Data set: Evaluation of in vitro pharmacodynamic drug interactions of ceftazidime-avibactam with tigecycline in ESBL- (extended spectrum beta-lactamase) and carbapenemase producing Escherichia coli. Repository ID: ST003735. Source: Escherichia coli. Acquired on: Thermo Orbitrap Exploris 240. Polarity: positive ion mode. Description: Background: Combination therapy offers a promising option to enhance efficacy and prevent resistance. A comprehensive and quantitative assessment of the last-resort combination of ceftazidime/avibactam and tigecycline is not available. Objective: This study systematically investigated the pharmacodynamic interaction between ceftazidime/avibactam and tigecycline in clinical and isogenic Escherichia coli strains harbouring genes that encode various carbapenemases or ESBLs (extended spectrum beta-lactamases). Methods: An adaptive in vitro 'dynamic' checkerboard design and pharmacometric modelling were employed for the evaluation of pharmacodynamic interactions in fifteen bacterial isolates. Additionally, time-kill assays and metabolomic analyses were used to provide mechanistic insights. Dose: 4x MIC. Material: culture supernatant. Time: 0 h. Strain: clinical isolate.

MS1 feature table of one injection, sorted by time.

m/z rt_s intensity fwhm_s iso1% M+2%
86.095 696 6.7e5 15 - -
205.082 697 3.0e6 6 8 -
810.362 697 2.4e6 11 40 16
294.167 697 1.6e6 12 - -
260.208 697 1.6e6 10 - -
357.249 697 1.3e6 16 19 -
416.166 697 9.8e5 8 17 -
248.124 697 8.2e5 8 - -
630.272 697 7.4e5 9 32 -
416.261 697 6.4e5 7 - -
260.189 698 2.4e6 14 - -
352.063 698 9.3e5 6 - -
379.209 698 8.2e5 10 - -
262.204 699 1.4e6 16 - -
497.209 699 1.4e6 5 29 -
250.105 699 1.3e6 6 - -
514.287 699 7.9e5 7 24 -
287.064 699 5.8e5 6 - -
271.090 700 3.4e6 7 12 -
423.224 701 7.0e6 7 26 3
375.224 701 4.2e6 6 20 -
504.277 702 2.3e6 8 25 -
213.087 702 7.3e5 7 - -
417.245 703 2.6e6 9 - -
497.283 703 2.1e6 6 24 -
350.156 703 9.4e5 6 17 -
554.284 703 6.4e5 4 - -
299.100 704 7.0e6 8 10 -
418.218 704 3.6e6 10 20 -
362.156 704 2.1e6 13 15 -
347.229 704 1.2e6 10 - -
374.156 704 1.1e6 8 21 -
573.251 704 8.8e5 9 27 -
444.172 704 8.5e5 6 16 -
249.145 705 4.1e6 6 22 -
184.073 705 3.4e6 9 6 -
192.087 705 1.5e6 8 10 -
317.145 705 1.2e6 7 14 -
376.171 705 1.1e6 7 20 -
257.161 705 1.0e6 6 20 -
187.071 705 9.1e5 8 - -
382.172 705 6.5e5 14 21 -
444.281 705 6.0e5 8 - -
74.024 706 6.8e6 4 3 -
553.291 706 1.7e6 6 52 -
226.082 706 7.8e5 5 - -
189.087 706 7.1e5 9 - -
110.071 706 4.9e6 4 - -
373.172 706 1.0e6 6 - -
346.221 706 7.4e5 5 - -
135.048 707 4.9e6 6 - -
70.029 707 2.1e6 5 - -
453.031 707 1.2e6 6 14 -
331.234 707 1.2e6 8 18 -
138.058 707 7.3e5 6 - -
544.320 707 6.3e5 7 21 -
416.159 708 3.1e6 6 18 -
90.055 708 2.7e6 4 - -
320.143 708 1.4e6 12 - -
471.292 708 9.2e5 11 24 -
319.994 708 8.8e5 8 - -
329.157 708 6.5e5 6 - -
217.082 709 8.4e5 10 - -
427.182 709 8.0e5 14 - -
441.209 710 5.7e5 6 - -
156.080 712 1.9e6 13 16 -
375.235 712 9.9e5 18 - -
460.251 712 6.2e5 8 25 -
115.088 712 6.0e5 13 - -
90.055 713 3.5e6 6 - -
526.298 713 8.9e5 7 25 -
448.182 713 6.9e5 10 - -
156.071 713 6.5e5 15 - -
156.050 713 5.9e5 9 - -
411.217 714 4.2e6 19 46 -
274.179 715 1.1e6 6 - -
158.081 715 1.0e6 14 - -
205.082 716 4.6e6 6 7 -
294.167 716 4.4e6 11 14 4
163.071 716 1.7e6 7 - -
361.244 716 1.0e6 9 28 -
452.202 716 8.5e5 7 21 -
280.149 716 6.6e5 6 - -
187.071 716 6.5e5 8 - -
170.045 716 6.0e5 6 - -
157.074 717 2.6e6 13 7 -
275.184 717 2.5e6 8 - -
156.072 717 1.7e6 11 - -
70.064 717 1.0e6 9 - -
821.425 717 6.7e5 12 - -
74.060 718 1.2e6 19 - -
90.055 718 3.9e6 5 - -
235.119 718 3.9e6 10 12 -
175.144 718 2.8e6 6 15 -
104.071 718 2.5e6 22 6 -
274.195 718 1.0e6 8 - -
254.127 719 9.5e5 8 15 -
498.303 720 8.4e5 6 24 -
414.271 720 8.3e5 11 32 -
469.277 721 1.3e6 7 23 -
